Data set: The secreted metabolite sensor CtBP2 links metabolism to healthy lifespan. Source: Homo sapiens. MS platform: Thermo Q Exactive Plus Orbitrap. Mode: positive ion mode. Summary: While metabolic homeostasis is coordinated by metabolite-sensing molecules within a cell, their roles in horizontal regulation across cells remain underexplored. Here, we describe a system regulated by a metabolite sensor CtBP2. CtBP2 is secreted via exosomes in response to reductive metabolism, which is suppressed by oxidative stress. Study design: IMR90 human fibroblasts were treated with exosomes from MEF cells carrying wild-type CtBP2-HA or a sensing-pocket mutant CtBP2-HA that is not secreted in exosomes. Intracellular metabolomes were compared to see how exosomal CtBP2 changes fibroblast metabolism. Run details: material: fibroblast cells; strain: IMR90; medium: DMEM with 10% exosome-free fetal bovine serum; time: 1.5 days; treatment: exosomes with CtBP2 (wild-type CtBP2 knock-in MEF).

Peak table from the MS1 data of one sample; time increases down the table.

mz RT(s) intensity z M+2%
248.124 493 7.0e4 - -
248.087 493 4.1e4 1 -
168.979 494 2.4e4 - -
134.081 494 3.9e4 - -
261.108 494 2.8e4 1 -
450.263 494 2.7e4 2 -
102.055 494 2.7e4 - -
281.095 494 1.9e4 - -
454.494 494 1.3e4 3 -
115.075 494 1.3e4 - -
138.055 495 1.0e5 - -
74.060 495 9.3e4 - -
74.096 495 5.1e4 - -
221.076 495 4.2e4 - -
269.124 495 1.9e4 - -
313.186 495 1.9e4 - -
258.144 495 1.8e4 - -
233.113 495 1.3e5 1 -
302.134 495 4.8e4 1 -
287.134 495 1.2e4 - -
245.185 496 1.4e5 1 -
262.103 496 1.2e5 1 -
249.108 496 1.2e5 1 -
267.133 496 6.1e4 - -
265.154 496 4.6e4 1 -
280.129 496 2.1e4 - -
257.567 496 2.0e4 - -
100.112 496 1.9e4 - -
527.226 496 1.3e4 - -
142.047 496 1.3e4 - -
263.585 496 1.3e4 - -
247.128 496 1.2e5 - -
275.134 496 8.4e4 - -
116.034 496 7.7e4 - -
235.092 496 5.7e4 - -
103.052 496 1.9e4 - -
316.211 496 1.5e4 - -
290.159 496 1.3e4 - -
292.128 496 1.3e4 - -
117.151 497 1.0e5 - -
123.089 497 1.0e5 - -
84.044 497 9.3e4 - -
133.064 497 5.1e4 - -
324.201 497 3.3e4 - -
119.813 497 2.8e4 - -
240.120 497 2.4e4 - -
254.159 497 2.1e4 - -
263.142 497 2.0e4 - -
90.091 497 2.0e4 - -
510.341 497 1.8e4 - -
70.004 497 1.7e4 - -
308.170 497 3.8e4 - -
219.990 497 2.2e4 - -
412.101 497 2.1e4 - -
88.039 497 2.0e4 - -
292.175 497 1.7e4 - -
133.067 497 1.2e4 - -
116.034 498 1.4e5 - -
134.057 498 9.9e4 - -
87.080 498 4.7e4 - -
133.043 498 3.7e4 - -
294.154 498 2.9e4 - -
320.169 498 2.3e4 - -
133.056 498 2.2e4 - -
122.096 498 2.2e4 - -
306.154 498 2.1e4 - -
266.111 498 1.8e4 - -
96.936 498 1.6e4 - -
67.562 498 1.4e4 - -
120.070 498 5.0e4 - -
74.023 498 3.5e4 - -
278.159 498 2.1e4 - -
280.138 498 1.5e4 - -
61.028 499 1.1e5 - -
120.081 499 8.7e4 - -
754.080 499 5.6e4 1 -
133.080 499 3.5e4 - -
334.185 499 2.1e4 - -
83.085 499 1.5e4 - -
118.086 499 1.4e5 - -
522.290 499 1.2e4 - -
224.128 500 2.9e4 - -
164.984 500 2.4e4 - -
158.117 500 2.0e4 - -
667.086 500 1.9e4 - -
150.969 500 8.1e4 - -
269.113 500 1.4e4 - -
260.160 501 1.0e5 1 -
263.146 501 2.4e4 1 -
249.155 501 2.3e4 1 -
264.575 501 2.2e4 2 -
489.268 501 1.7e4 2 -
137.029 501 1.4e4 - -
222.170 501 1.4e4 - -
77.023 501 1.2e4 - -
270.593 502 4.5e4 2 -
659.984 502 3.4e4 - -
167.013 502 3.0e4 - -
391.283 502 1.9e4 1 -
205.143 502 1.9e4 1 -
218.138 502 1.3e4 - -
201.112 502 1.2e4 - -
181.987 502 2.5e4 - -
168.979 502 2.0e4 - -
103.075 502 1.2e4 - -
279.170 503 1.1e5 1 -
215.128 503 1.8e4 1 -
115.075 503 1.2e4 - -
148.097 503 5.9e4 - -
248.087 503 4.4e4 1 -
346.222 503 4.4e4 - -
69.113 503 3.8e4 - -
278.080 503 1.5e4 - -
278.098 503 1.3e4 - -
90.055 503 1.2e4 - -
262.103 504 3.3e4 1 -
209.059 504 2.1e4 - -
194.117 504 2.0e4 - -
302.134 504 1.6e4 - -
141.091 504 1.2e4 - -
320.242 505 5.1e4 1 -
279.100 505 2.1e4 - -
237.054 505 1.3e4 - -
276.118 505 1.4e5 1 -
84.044 505 5.0e4 - -
276.155 505 2.6e4 1 -
233.113 506 1.1e5 - -
771.077 506 6.2e4 - -
235.092 506 5.4e4 - -
278.145 506 4.4e4 - -
145.995 506 2.6e4 - -
274.175 506 2.3e4 - -
278.572 506 2.0e4 - -
247.128 506 1.1e5 - -
61.010 506 4.2e4 - -
74.023 506 2.9e4 - -
154.293 506 2.4e4 - -
87.026 506 2.0e4 - -
247.092 506 1.8e4 - -
204.097 506 1.7e4 - -
281.149 506 1.5e4 - -
347.224 506 1.2e4 - -
343.160 507 1.4e5 - -
150.055 507 7.6e4 - -
768.096 507 6.3e4 - -
265.121 507 2.2e4 - -
150.038 507 2.1e4 - -
247.001 507 1.9e4 - -
302.170 507 1.8e4 - -
489.229 507 8.7e4 - -
143.133 507 8.5e4 - -
149.092 507 3.4e4 - -
493.133 507 3.3e4 - -
75.031 507 2.7e4 - -
67.562 507 1.6e4 - -
347.064 507 1.5e4 - -
73.285 507 1.3e4 - -
85.028 507 1.2e4 - -
439.214 508 1.3e5 1 -
877.420 508 1.1e5 1 -
61.028 508 8.6e4 - -
731.352 508 8.4e4 - -
828.730 508 6.5e4 3 -
780.040 508 6.2e4 3 -
131.047 508 5.7e4 - -
281.113 508 4.4e4 - -
146.734 508 3.9e4 - -
877.753 508 3.8e4 - -
96.936 508 2.9e4 - -
295.128 508 4.0e4 - -
804.385 508 3.8e4 - -
96.936 508 1.6e4 - -
151.184 509 8.3e4 - -
312.122 509 6.1e4 - -
409.156 509 5.9e4 - -
458.187 509 1.7e4 - -
263.087 509 9.8e4 - -
423.172 509 5.9e4 - -
510.216 509 3.1e4 - -
113.300 510 1.0e5 - -
118.944 510 9.6e4 - -
67.563 510 2.3e4 - -
277.103 510 1.1e5 - -
87.080 510 4.5e4 - -
71.068 510 2.8e4 - -
116.312 510 2.8e4 - -
115.831 510 2.8e4 - -
332.206 511 5.1e4 - -
169.058 511 4.1e4 - -
232.131 511 3.6e4 - -
315.127 511 3.2e4 - -
483.242 511 9.0e4 - -
253.116 511 6.4e4 - -
138.052 512 9.7e4 - -
154.026 512 6.3e4 - -
368.178 512 5.4e4 - -
132.958 512 5.1e4 - -
185.032 512 2.4e4 - -
164.984 512 2.4e4 - -
113.300 512 2.3e4 - -
